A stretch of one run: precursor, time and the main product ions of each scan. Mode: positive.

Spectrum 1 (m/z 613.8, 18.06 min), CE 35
m/z 478.0=119 495.4=311 557.8=642 596.0=999.

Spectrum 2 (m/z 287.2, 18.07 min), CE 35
m/z 79.9=100 82.7=94 98.7=67 121.2=341 124.8=101 160.9=161 174.8=107 199.0=208 217.2=481 225.0=581 227.4=114 243.3=828 246.7=308 251.4=999 259.1=81 266.5=382 269.2=387 270.1=128.

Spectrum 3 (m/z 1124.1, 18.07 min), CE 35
m/z 852.0=765 880.3=999 963.2=286.

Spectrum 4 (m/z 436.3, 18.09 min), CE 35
m/z 149.0=46 279.0=76 390.3=79 391.1=999 419.2=50.

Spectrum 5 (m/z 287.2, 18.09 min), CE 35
m/z 124.8=211 130.8=150 139.0=285 179.7=266 186.9=75 198.6=295 214.9=95 224.9=253 244.9=116 246.1=180 263.9=211 269.3=999 272.3=149 276.5=127.

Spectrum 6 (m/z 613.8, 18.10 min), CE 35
m/z 497.0=306 550.9=371 575.3=540 577.8=130 596.8=999 597.5=271.

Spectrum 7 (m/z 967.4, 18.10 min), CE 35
m/z 845.8=999.

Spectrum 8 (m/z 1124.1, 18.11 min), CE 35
m/z 604.4=484 992.1=999.

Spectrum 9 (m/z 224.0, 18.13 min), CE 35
m/z 125.0=182 177.9=69 182.4=612 183.0=999 188.6=216 193.0=170 206.1=63 207.2=667 208.4=88.

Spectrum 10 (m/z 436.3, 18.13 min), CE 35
m/z 261.0=41 279.1=31 390.9=999 391.6=61 434.0=46.

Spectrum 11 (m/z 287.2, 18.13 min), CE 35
m/z 110.4=61 120.9=72 149.4=72 161.4=102 177.0=48 183.2=73 189.0=77 199.1=211 210.4=78 212.9=107 215.5=72 223.2=40 224.9=484 227.1=189 231.2=245 241.1=416 245.4=32 246.1=312 246.9=179 259.1=59 266.4=111 269.2=999 269.9=40 275.5=94.

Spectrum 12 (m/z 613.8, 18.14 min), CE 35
m/z 535.5=172 565.1=368 568.2=404 572.1=999.

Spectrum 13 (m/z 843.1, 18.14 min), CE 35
m/z 789.4=135 800.2=999 823.8=663 824.9=359.

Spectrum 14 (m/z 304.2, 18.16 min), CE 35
m/z 199.0=36 216.2=79 217.9=33 242.4=84 257.9=33 259.0=155 262.8=554 264.0=477 273.2=36 283.2=122 284.7=60 285.9=187 286.7=999 287.4=324.

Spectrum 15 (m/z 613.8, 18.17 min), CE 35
m/z 290.6=999 329.2=559 413.3=161 498.8=503 523.1=287 575.7=921 595.3=323 603.8=468 604.7=866.

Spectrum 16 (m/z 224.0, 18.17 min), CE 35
m/z 151.6=33 180.0=31 182.9=999 193.0=38 201.2=69 204.1=74 205.9=99 207.0=356 208.1=166.

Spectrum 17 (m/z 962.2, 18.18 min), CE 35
m/z 250.2=631 509.3=999 561.8=803 683.9=356 909.0=758.

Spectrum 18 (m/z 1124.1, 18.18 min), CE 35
m/z 318.8=712 535.1=702 779.7=940 879.1=764 1019.4=999.

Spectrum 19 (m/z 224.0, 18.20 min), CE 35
m/z 178.1=42 182.8=999 200.8=116 206.1=132 207.0=311 208.3=35.

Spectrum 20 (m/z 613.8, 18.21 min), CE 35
m/z 205.1=149 280.1=74 429.4=101 541.6=218 556.9=233 558.0=236 567.5=128 576.6=94 585.3=525 594.1=169 604.4=999.

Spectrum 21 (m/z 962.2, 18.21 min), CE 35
m/z 277.4=999 564.2=421 574.9=804 874.5=458 925.6=497 949.5=613.

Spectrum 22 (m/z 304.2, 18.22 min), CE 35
m/z 198.7=251 217.4=257 259.1=271 262.9=344 263.8=373 276.3=229 281.0=518 286.8=999 296.6=244.

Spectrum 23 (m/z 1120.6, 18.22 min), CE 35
m/z 747.1=252 870.1=163 878.4=999 890.3=360 950.7=334 965.1=103 990.3=535 1092.9=114.

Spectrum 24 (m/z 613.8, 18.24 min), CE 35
m/z 174.6=86 270.1=218 308.2=95 489.8=285 507.0=112 523.9=95 544.8=210 567.8=225 584.0=476 595.7=999 605.7=579 614.2=121.

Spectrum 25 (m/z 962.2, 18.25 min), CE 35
m/z 436.2=177 533.8=326 943.5=475 947.1=999.

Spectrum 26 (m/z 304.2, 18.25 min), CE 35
m/z 135.8=35 182.1=31 199.1=44 225.2=43 255.9=31 258.3=54 258.9=66 260.0=33 262.8=296 263.8=116 280.8=38 281.5=70 286.1=326 287.0=999 294.9=40.

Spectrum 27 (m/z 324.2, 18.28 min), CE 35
m/z 268.1=999.

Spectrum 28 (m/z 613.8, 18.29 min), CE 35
m/z 479.4=999 577.0=795 589.5=755 591.6=882 595.7=962.

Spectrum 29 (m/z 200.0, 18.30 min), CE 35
m/z 158.9=999 182.0=43.

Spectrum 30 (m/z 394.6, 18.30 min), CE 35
m/z 263.6=566 314.2=289 321.7=122 348.0=202 348.9=341 354.1=330 365.9=146 376.1=122 377.3=999.

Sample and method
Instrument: LTQ-FT (Thermo Fisher Scientific)
Sample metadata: blank injection
Data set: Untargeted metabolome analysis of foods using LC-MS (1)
